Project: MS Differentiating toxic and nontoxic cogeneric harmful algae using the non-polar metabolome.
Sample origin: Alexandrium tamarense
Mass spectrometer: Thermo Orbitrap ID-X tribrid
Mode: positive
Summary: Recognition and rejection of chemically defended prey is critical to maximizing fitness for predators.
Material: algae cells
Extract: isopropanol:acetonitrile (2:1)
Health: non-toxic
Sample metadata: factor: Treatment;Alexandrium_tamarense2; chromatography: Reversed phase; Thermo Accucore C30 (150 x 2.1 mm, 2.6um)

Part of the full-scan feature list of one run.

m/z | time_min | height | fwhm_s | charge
1074.943 | 9.18 | 7.5e5 | 4 | 1
1075.888 | 9.18 | 7.4e5 | 7 | 1
834.791 | 9.19 | 5.4e6 | 4 | 1
839.747 | 9.19 | 8.5e5 | 4 | 1
904.870 | 9.19 | 7.9e5 | 4 | 1
1181.042 | 9.19 | 6.8e5 | 9 | -
413.266 | 9.20 | 1.4e6 | 8 | 1
1059.835 | 9.20 | 1.0e6 | 3 | 1
893.794 | 9.20 | 6.8e5 | 4 | 1
918.885 | 9.20 | 5.9e5 | 4 | 1
888.838 | 9.21 | 4.6e6 | 4 | 1
958.916 | 9.21 | 9.7e5 | 4 | 1
1156.984 | 9.21 | 6.9e5 | 8 | 1
1249.011 | 9.22 | 1.0e6 | 12 | 1
972.932 | 9.22 | 7.4e5 | 4 | 1
1127.919 | 9.23 | 1.8e6 | 14 | -
1500.253 | 9.23 | 9.6e5 | 4 | 1
761.621 | 9.24 | 7.5e5 | 3 | 1
954.849 | 9.25 | 2.6e6 | 5 | 1
1617.450 | 9.27 | 1.6e6 | 4 | 1
1125.975 | 9.27 | 7.8e5 | 6 | -
1406.254 | 9.27 | 6.3e5 | 3 | 1
1765.617 | 9.28 | 5.9e5 | 6 | 1
928.833 | 9.29 | 4.9e6 | 5 | 1
934.880 | 9.29 | 1.7e6 | 4 | 1
808.776 | 9.29 | 1.6e6 | 3 | 1
1744.556 | 9.29 | 1.4e6 | 4 | 1
910.822 | 9.29 | 1.2e6 | 4 | 1
1199.998 | 9.29 | 6.6e5 | 11 | -
1739.601 | 9.29 | 4.8e6 | 3 | 1
1098.963 | 9.29 | 1.6e6 | 3 | -
906.849 | 9.29 | 1.6e6 | 3 | 1
1125.982 | 9.29 | 1.1e6 | 2 | -
920.864 | 9.29 | 8.4e5 | 4 | 1
778.765 | 9.29 | 6.7e5 | 4 | 1
1177.002 | 9.29 | 5.8e5 | 6 | -
1080.896 | 9.30 | 3.0e6 | 4 | 1
1713.585 | 9.30 | 1.5e6 | 3 | 1
857.757 | 9.30 | 1.5e6 | 4 | 1
922.880 | 9.31 | 3.4e6 | 4 | 1
936.896 | 9.31 | 2.3e6 | 4 | 1
1032.911 | 9.31 | 2.1e6 | 4 | 1
1159.000 | 9.31 | 1.4e6 | 4 | 1
862.823 | 9.31 | 5.9e5 | 4 | 1
1074.963 | 9.32 | 1.9e6 | 6 | 1
938.854 | 9.32 | 1.6e6 | 4 | 1
1193.042 | 9.32 | 1.3e6 | 13 | -
1020.917 | 9.32 | 6.2e5 | 4 | 1
1226.014 | 9.32 | 5.9e5 | 9 | -
806.796 | 9.33 | 2.7e6 | 4 | 1
876.875 | 9.33 | 1.4e6 | 4 | 1
890.890 | 9.33 | 9.3e5 | 4 | 1
1090.990 | 9.33 | 8.2e5 | 4 | 1
1356.238 | 9.33 | 5.9e5 | 3 | 1
1048.948 | 9.34 | 2.9e6 | 4 | 1
988.927 | 9.34 | 1.7e6 | 4 | 1
1395.266 | 9.34 | 1.7e6 | 3 | 1
962.854 | 9.34 | 1.6e6 | 4 | 1
1053.903 | 9.34 | 7.7e5 | 3 | 1
1148.979 | 9.35 | 4.8e6 | 10 | 1
794.681 | 9.35 | 3.5e6 | 4 | 1
974.911 | 9.35 | 2.6e6 | 4 | 1
909.788 | 9.35 | 1.9e6 | 4 | 1
706.650 | 9.35 | 1.1e6 | 3 | 1
1251.026 | 9.35 | 9.6e5 | 6 | 1
1225.010 | 9.35 | 6.0e5 | 7 | -
1128.922 | 9.36 | 1.6e6 | 14 | -
1194.045 | 9.36 | 1.2e6 | 14 | -
1016.901 | 9.36 | 1.0e6 | 3 | 1
1046.932 | 9.36 | 7.3e5 | 3 | 1
1184.958 | 9.37 | 5.0e6 | 3 | 1
1207.057 | 9.37 | 1.1e6 | 9 | 1
832.812 | 9.37 | 6.5e5 | 8 | -
1185.016 | 9.38 | 1.3e6 | 4 | 1
1105.935 | 9.38 | 9.9e5 | 4 | 1
1100.979 | 9.39 | 3.8e6 | 5 | 1
1174.995 | 9.40 | 1.9e6 | 12 | 1
1171.057 | 9.40 | 6.5e5 | 4 | 1
1129.934 | 9.41 | 2.6e6 | 4 | 1
1277.042 | 9.41 | 7.4e5 | 5 | 1
1024.963 | 9.41 | 6.9e5 | 3 | 1
1072.948 | 9.41 | 2.9e6 | 4 | 1
1195.057 | 9.41 | 2.3e6 | 5 | 1
1203.026 | 9.41 | 1.7e6 | 4 | 1
1209.073 | 9.41 | 1.6e6 | 4 | 1
1050.943 | 9.41 | 1.6e6 | 4 | 1
1064.958 | 9.41 | 1.1e6 | 4 | 1
1010.948 | 9.41 | 1.1e6 | 3 | 1
892.833 | 9.41 | 8.0e5 | 3 | 1
1098.964 | 9.42 | 3.0e6 | 6 | 1
1000.927 | 9.42 | 2.0e6 | 4 | 1
1014.943 | 9.42 | 1.8e6 | 4 | 1
906.885 | 9.42 | 1.6e6 | 4 | 1
920.901 | 9.42 | 1.4e6 | 4 | 1
841.762 | 9.42 | 9.6e5 | 4 | 1
985.819 | 9.42 | 9.1e5 | 4 | 1
1181.966 | 9.42 | 8.8e5 | 7 | 1
1180.021 | 9.42 | 6.0e5 | 4 | 1
954.849 | 9.43 | 4.6e6 | 4 | 1
960.932 | 9.43 | 3.2e6 | 3 | 1
